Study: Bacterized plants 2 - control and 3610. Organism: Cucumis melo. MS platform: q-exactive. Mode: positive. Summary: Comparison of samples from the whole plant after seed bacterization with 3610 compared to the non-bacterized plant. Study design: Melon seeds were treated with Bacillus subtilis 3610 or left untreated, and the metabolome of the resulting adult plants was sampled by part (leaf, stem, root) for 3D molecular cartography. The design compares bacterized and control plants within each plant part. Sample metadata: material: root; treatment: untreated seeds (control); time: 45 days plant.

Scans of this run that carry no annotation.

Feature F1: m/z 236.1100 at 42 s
107.0492 <3>
159.0654 <100>
218.0804 <6>

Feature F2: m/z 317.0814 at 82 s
124.0069 <23>
133.0648 <12>
142.0177 <100>
160.0283 <85>
185.0237 <12>
203.0337 <27>
248.0589 <10>
266.0705 <8>
291.1006 <9>
317.0807 <66>

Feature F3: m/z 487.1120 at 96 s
98.9755 <9>
107.0492 <100>
170.9968 <9>
174.9915 <12>
193.0020 <25>
219.0179 <61>
237.0282 <36>
277.0230 <59>
295.0332 <53>
383.0651 <56>

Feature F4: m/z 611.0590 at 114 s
152.0319 <45>
163.0358 <11>
196.0217 <100>
273.0340 <9>
317.0239 <86>

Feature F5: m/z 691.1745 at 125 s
107.0492 <60>
173.0123 <100>
191.0227 <36>
201.0069 <63>
219.0178 <40>
233.0331 <53>
257.0331 <86>
275.0438 <62>
317.0548 <81>
377.0757 <71>

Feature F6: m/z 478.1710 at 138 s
217.1008 <3>
235.0754 <37>
235.1123 <4>
235.1330 <3>
245.0960 <8>
251.1065 <2>
263.1063 <24>
281.1152 <9>
346.1259 <6>
478.1683 <100>

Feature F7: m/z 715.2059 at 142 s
107.0491 <32>
245.0632 <100>
361.1107 <91>
671.2146 <9>
715.2039 <22>

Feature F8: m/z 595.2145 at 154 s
86.0968 <2>
112.8555 <2>
175.0362 <17>
176.2153 <2>
202.0606 <4>
219.0617 <3>
385.1265 <12>
399.1419 <12>
408.7233 <2>
595.2156 <100>

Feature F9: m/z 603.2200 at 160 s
407.1158 <3>
517.2253 <11>
559.1494 <3>
559.2366 <100>
603.2228 <43>

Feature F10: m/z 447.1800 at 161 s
199.1304 <15>
227.1257 <6>
361.1830 <35>
403.1938 <100>
447.1839 <90>

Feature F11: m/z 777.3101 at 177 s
159.0418 <39>
175.0367 <21>
233.0890 <2>
327.0806 <2>
356.1187 <3>
393.1142 <3>
397.1615 <15>
406.1104 <3>
766.4497 <3>
777.3073 <100>

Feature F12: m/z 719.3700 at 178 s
91.9125 <2>
288.8865 <2>
341.3105 <2>
351.1412 <14>
631.3046 <10>
695.9760 <2>
719.3618 <100>

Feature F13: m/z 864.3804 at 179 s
351.1417 <17>
683.3399 <11>
685.3559 <100>
804.3615 <8>
864.3806 <21>

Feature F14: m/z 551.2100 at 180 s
83.0493 <12>
161.0959 <11>
179.1436 <21>
219.1381 <19>
237.1478 <12>
257.1147 <75>
317.0843 <62>
389.1912 <18>
389.2672 <11>
551.2061 <100>

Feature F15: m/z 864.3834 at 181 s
232.2932 <4>
351.1418 <15>
368.2100 <4>
470.0208 <4>
516.1248 <4>
532.5568 <4>
538.4804 <4>
683.3406 <8>
685.3558 <100>
864.3783 <13>

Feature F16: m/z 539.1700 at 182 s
113.0964 <7>
120.0403 <5>
137.0598 <91>
220.2654 <5>
245.0783 <33>
247.9289 <6>
291.1570 <10>
317.0850 <100>
367.1536 <31>
377.2335 <8>

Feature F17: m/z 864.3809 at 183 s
261.0664 <3>
266.7807 <4>
351.1413 <16>
683.3378 <16>
685.2416 <4>
685.3557 <100>
804.3558 <12>
864.3812 <4>

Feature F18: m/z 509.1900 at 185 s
98.9755 <8>
158.9962 <5>
219.0175 <10>
237.0277 <11>
261.1108 <4>
331.1423 <29>
347.1475 <8>
347.1814 <6>
349.1535 <48>
463.1853 <100>

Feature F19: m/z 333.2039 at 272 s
314.0829 <2>
315.1928 <21>
333.2030 <100>

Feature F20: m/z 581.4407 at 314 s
81.9723 <4>
141.1714 <4>
244.7982 <4>
311.2186 <10>
316.3174 <5>
387.2547 <4>
581.4382 <100>

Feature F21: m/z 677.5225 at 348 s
86.0965 <100>
132.1021 <4>
185.1651 <11>
213.1607 <3>
231.1709 <41>
419.3657 <21>
447.3560 <23>
465.3679 <4>

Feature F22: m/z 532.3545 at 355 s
159.9065 <5>
256.1297 <7>
319.1100 <26>
375.1721 <100>
431.2357 <43>
484.1059 <7>
487.2968 <29>
532.3541 <27>

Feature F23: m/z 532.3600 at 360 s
121.1012 <4>
162.8562 <5>
263.0471 <19>
319.1092 <58>
375.1725 <100>
407.3765 <6>
431.2356 <57>
466.3469 <5>
487.2980 <37>
532.3555 <24>

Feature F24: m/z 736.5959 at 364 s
86.0966 <100>
199.1812 <12>
227.1759 <9>
245.1862 <42>
447.3952 <16>
475.3889 <16>
493.4022 <6>

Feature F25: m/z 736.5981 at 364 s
86.0966 <100>
199.1811 <16>
227.1760 <8>
245.1859 <38>
447.3943 <14>
475.3891 <16>
606.4881 <9>

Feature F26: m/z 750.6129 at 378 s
86.0966 <100>
91.9137 <4>
132.1018 <4>
185.1644 <6>
199.1798 <5>
213.1596 <6>
231.1703 <43>
475.4231 <25>
503.4209 <18>
536.9033 <4>

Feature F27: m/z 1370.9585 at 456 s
327.0767 <3>
383.1400 <15>
439.2034 <36>
495.2655 <100>
551.3276 <47>
607.3901 <44>
663.4542 <48>
